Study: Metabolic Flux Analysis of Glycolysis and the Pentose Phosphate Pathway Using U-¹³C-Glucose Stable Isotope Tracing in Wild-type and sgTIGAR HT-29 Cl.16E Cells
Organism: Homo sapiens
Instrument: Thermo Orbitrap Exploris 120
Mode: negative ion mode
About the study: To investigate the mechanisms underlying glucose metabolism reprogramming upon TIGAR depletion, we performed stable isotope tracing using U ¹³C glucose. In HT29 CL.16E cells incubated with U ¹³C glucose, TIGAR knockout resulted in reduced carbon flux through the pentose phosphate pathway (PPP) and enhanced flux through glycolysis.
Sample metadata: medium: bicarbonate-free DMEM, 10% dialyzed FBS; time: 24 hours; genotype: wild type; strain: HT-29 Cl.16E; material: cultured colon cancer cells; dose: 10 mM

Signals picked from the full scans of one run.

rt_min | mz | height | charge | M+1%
5.36 | 364.0615 | 4.8e5 | - | -
5.36 | 207.0614 | 4.5e5 | - | -
5.36 | 116.0255 | 4.2e5 | - | -
5.36 | 343.0828 | 3.9e5 | - | -
5.36 | 363.0582 | 3.3e5 | - | -
5.36 | 540.1204 | 3.0e5 | - | -
5.36 | 538.1134 | 2.9e5 | - | -
5.36 | 188.9843 | 2.7e5 | - | -
5.36 | 204.0513 | 2.6e5 | - | -
5.36 | 541.1236 | 2.5e5 | - | -
5.36 | 89.0429 | 2.3e5 | - | -
5.36 | 273.9812 | 2.1e5 | - | -
5.37 | 202.0788 | 1.9e6 | 1 | 15
5.37 | 225.0905 | 1.4e6 | - | -
5.37 | 118.0138 | 1.2e6 | - | -
5.37 | 119.0171 | 9.4e5 | - | -
5.37 | 221.0771 | 8.6e5 | 1 | 16
5.37 | 115.0037 | 8.2e5 | - | -
5.37 | 344.0864 | 7.8e5 | - | -
5.37 | 199.0555 | 6.8e5 | - | -
5.37 | 224.0871 | 6.7e5 | - | -
5.37 | 197.0398 | 6.6e5 | - | -
5.37 | 369.0784 | 6.2e5 | - | -
5.37 | 114.0188 | 6.1e5 | - | -
5.37 | 367.0716 | 6.1e5 | - | -
5.37 | 210.0715 | 4.6e5 | - | -
5.37 | 211.0749 | 4.4e5 | - | -
5.37 | 247.1041 | 3.6e5 | - | -
5.37 | 476.1391 | 3.2e5 | - | -
5.37 | 469.0719 | 3.2e5 | - | -
5.37 | 175.0157 | 3.1e5 | - | -
5.37 | 209.0681 | 2.7e5 | - | -
5.37 | 815.1418 | 2.6e5 | 1 | 73
5.37 | 537.1102 | 2.5e5 | - | -
5.37 | 239.0772 | 2.3e5 | - | -
5.37 | 181.1007 | 2.1e5 | - | -
5.37 | 74.0239 | 6.0e5 | - | -
5.37 | 112.0517 | 4.9e5 | - | -
5.37 | 404.5589 | 4.4e5 | 2 | 34
5.37 | 372.9633 | 4.3e5 | - | -
5.37 | 447.0900 | 3.9e5 | - | -
5.37 | 73.0206 | 3.6e5 | - | -
5.37 | 99.9258 | 3.2e5 | - | -
5.37 | 218.0670 | 2.8e5 | - | -
5.37 | 446.0865 | 2.7e5 | - | -
5.37 | 129.0194 | 2.7e5 | - | -
5.38 | 309.0922 | 1.3e6 | - | -
5.38 | 308.0888 | 9.2e5 | - | -
5.38 | 407.0673 | 7.4e5 | - | -
5.38 | 223.0838 | 7.0e5 | - | -
5.38 | 92.0345 | 6.7e5 | - | -
5.38 | 307.0855 | 5.8e5 | - | -
5.38 | 114.0561 | 3.1e5 | - | -
5.38 | 406.5657 | 2.3e5 | - | -
5.38 | 118.0138 | 1.6e6 | - | -
5.38 | 306.0822 | 8.3e5 | - | -
5.38 | 310.0956 | 7.5e5 | - | -
5.38 | 305.0788 | 7.0e5 | - | -
5.38 | 154.9986 | 4.8e5 | - | -
5.38 | 118.0331 | 4.6e5 | - | -
5.38 | 353.0560 | 4.5e5 | - | -
5.38 | 78.9590 | 4.0e5 | - | -
5.38 | 71.0139 | 3.8e5 | - | -
5.38 | 304.0755 | 3.7e5 | - | -
5.38 | 330.0708 | 3.5e5 | - | -
5.38 | 352.0526 | 2.8e5 | - | -
5.38 | 85.0295 | 2.4e5 | - | -
5.38 | 329.0674 | 2.2e5 | - | -
5.38 | 351.0493 | 2.1e5 | - | -
5.39 | 117.0104 | 7.4e5 | - | -
5.39 | 89.0437 | 7.4e5 | - | -
5.39 | 407.5691 | 7.1e5 | 2 | 74
5.39 | 331.0742 | 4.1e5 | - | -
5.39 | 117.0298 | 3.5e5 | - | -
5.39 | 354.0594 | 2.6e5 | - | -
5.39 | 350.0459 | 2.4e5 | - | -
5.39 | 328.0641 | 2.2e5 | - | -
5.39 | 115.0037 | 1.1e6 | 1 | 16
5.39 | 115.9208 | 5.0e5 | - | -
5.39 | 289.0564 | 3.7e5 | - | -
5.39 | 145.9826 | 2.8e5 | - | -
5.39 | 332.0776 | 2.3e5 | - | -
5.40 | 294.0732 | 1.5e6 | - | -
5.40 | 293.0699 | 1.3e6 | - | -
5.40 | 291.0631 | 1.2e6 | - | -
5.40 | 295.0765 | 9.2e5 | - | -
5.40 | 290.0598 | 9.1e5 | - | -
5.40 | 292.0665 | 6.1e5 | - | -
5.40 | 338.0371 | 3.9e5 | - | -
5.40 | 127.9720 | 2.9e5 | - | -
5.40 | 337.0338 | 2.7e5 | - | -
5.40 | 287.0497 | 2.3e5 | - | -
5.40 | 316.0551 | 2.3e5 | - | -
5.40 | 335.0270 | 2.2e5 | - | -
5.40 | 157.0222 | 2.1e5 | - | -
5.40 | 315.0518 | 2.1e5 | - | -
5.40 | 133.0522 | 1.1e6 | - | -
5.40 | 148.0527 | 1.0e6 | - | -
5.40 | 168.9894 | 4.7e5 | - | -
5.40 | 201.0255 | 1.3e6 | - | -
5.40 | 116.9286 | 6.1e5 | - | -
5.40 | 220.0179 | 5.7e5 | - | -
5.40 | 217.0078 | 3.0e5 | - | -
5.41 | 265.0331 | 9.6e5 | - | -
5.41 | 221.0213 | 6.2e5 | - | -
5.41 | 239.0253 | 3.0e5 | - | -
5.41 | 219.0146 | 2.4e5 | - | -
5.41 | 307.1147 | 1.2e6 | 1 | 15
5.41 | 240.0287 | 3.1e5 | - | -
5.41 | 272.0541 | 2.4e5 | - | -
5.42 | 653.2749 | 3.3e5 | - | -
5.42 | 280.1038 | 3.0e5 | 1 | 16
5.43 | 654.2783 | 3.2e5 | - | -
5.43 | 655.2816 | 1.5e6 | 1 | 2
5.43 | 644.2447 | 6.6e5 | 1 | 18
5.43 | 331.0555 | 6.0e5 | - | -
5.43 | 647.2547 | 5.0e5 | 1 | 16
5.43 | 330.0522 | 4.6e5 | - | -
5.43 | 357.1038 | 4.3e5 | 1 | 14
5.43 | 328.0454 | 3.2e5 | - | -
5.44 | 154.0622 | 7.6e5 | 1 | 8
5.44 | 310.0770 | 4.7e5 | - | -
5.45 | 239.0398 | 3.0e5 | - | -
5.46 | 243.0623 | 3.5e5 | 1 | 11
5.47 | 257.0779 | 2.4e5 | 1 | 15
5.47 | 199.0555 | 6.9e5 | - | -
5.47 | 284.0332 | 3.2e5 | - | -
5.49 | 334.1257 | 4.3e5 | 1 | 14
5.49 | 387.0262 | 3.2e5 | - | -
5.49 | 223.0200 | 2.9e5 | 1 | 9
5.50 | 89.0244 | 2.7e5 | - | -
5.51 | 146.9660 | 2.1e6 | - | -
5.51 | 112.0517 | 4.3e5 | - | -
5.52 | 116.9286 | 9.1e5 | - | -
5.52 | 143.9915 | 5.8e5 | - | -
5.53 | 305.0231 | 4.6e5 | - | -
5.53 | 145.0507 | 3.0e5 | 1 | 8
5.53 | 116.9725 | 2.7e5 | - | -
5.53 | 176.0475 | 4.6e5 | - | -
5.54 | 180.0609 | 4.5e5 | - | -
5.54 | 174.0408 | 8.9e5 | 1 | 9
5.54 | 179.0577 | 4.8e5 | - | -
5.54 | 178.0542 | 3.5e5 | - | -
5.54 | 117.0194 | 1.7e6 | 1 | 13
5.54 | 195.9058 | 2.7e5 | - | -
5.54 | 272.8832 | 2.1e5 | - | -
5.54 | 96.9696 | 2.1e5 | - | -
5.55 | 74.0329 | 2.6e5 | - | -
5.55 | 203.0231 | 2.6e5 | - | -
5.57 | 103.0222 | 5.6e5 | - | -
5.57 | 171.0064 | 5.1e5 | - | -
5.57 | 120.0294 | 1.9e6 | - | -
5.57 | 119.0261 | 1.7e6 | - | -
5.57 | 75.0362 | 1.2e6 | - | -
5.57 | 174.0164 | 9.8e5 | - | -
5.57 | 343.0911 | 6.5e5 | 1 | 13
5.57 | 74.0329 | 6.3e5 | - | -
5.57 | 99.0088 | 5.1e5 | - | -
5.57 | 195.0326 | 3.9e5 | - | -
5.57 | 261.0485 | 3.1e5 | - | -
5.58 | 258.0384 | 4.1e5 | - | -
5.58 | 191.0197 | 1.9e6 | - | -
5.58 | 352.0565 | 1.8e6 | 1 | 16
5.58 | 96.9696 | 1.2e6 | - | -
5.58 | 273.9418 | 7.8e5 | - | -
5.58 | 130.0874 | 4.0e5 | - | -
5.58 | 136.8917 | 2.9e5 | - | -
5.58 | 270.9317 | 2.2e5 | - | -
5.59 | 636.0829 | 1.4e6 | 1 | 26
5.59 | 310.0587 | 9.4e5 | - | -
5.59 | 507.0905 | 9.4e5 | - | -
5.59 | 234.0286 | 8.5e5 | - | -
5.59 | 642.6050 | 4.6e5 | - | -
5.59 | 229.0119 | 4.6e5 | - | -
5.59 | 114.0301 | 4.0e5 | - | -
5.59 | 111.0200 | 4.0e5 | - | -
5.59 | 224.0234 | 3.9e5 | - | -
5.59 | 579.1221 | 2.5e5 | - | -
5.59 | 651.0889 | 2.5e5 | 1 | 60
5.59 | 746.0885 | 2.4e5 | - | -
5.59 | 658.0637 | 2.4e5 | - | -
5.59 | 308.5536 | 2.1e5 | - | -
5.59 | 309.0553 | 9.9e5 | 2 | 63
5.59 | 610.0875 | 9.3e5 | - | -
5.59 | 635.0794 | 8.3e5 | - | -
5.59 | 640.0961 | 7.8e5 | - | -
5.59 | 134.8947 | 7.1e5 | - | -
5.59 | 306.5469 | 6.2e5 | - | -
5.59 | 722.0529 | 6.2e5 | - | -
5.59 | 634.0763 | 4.8e5 | - | -
5.59 | 700.1053 | 4.2e5 | 1 | 23
5.59 | 641.6022 | 3.9e5 | - | -
5.59 | 719.0429 | 3.6e5 | - | -
5.59 | 692.0781 | 3.3e5 | - | -
5.59 | 726.1136 | 3.1e5 | - | -
5.59 | 216.9846 | 2.9e5 | - | -
5.59 | 720.0454 | 2.8e5 | - | -
5.59 | 663.0821 | 2.7e5 | - | -
5.59 | 578.1189 | 2.6e5 | - | -
5.59 | 333.9540 | 2.5e5 | - | -
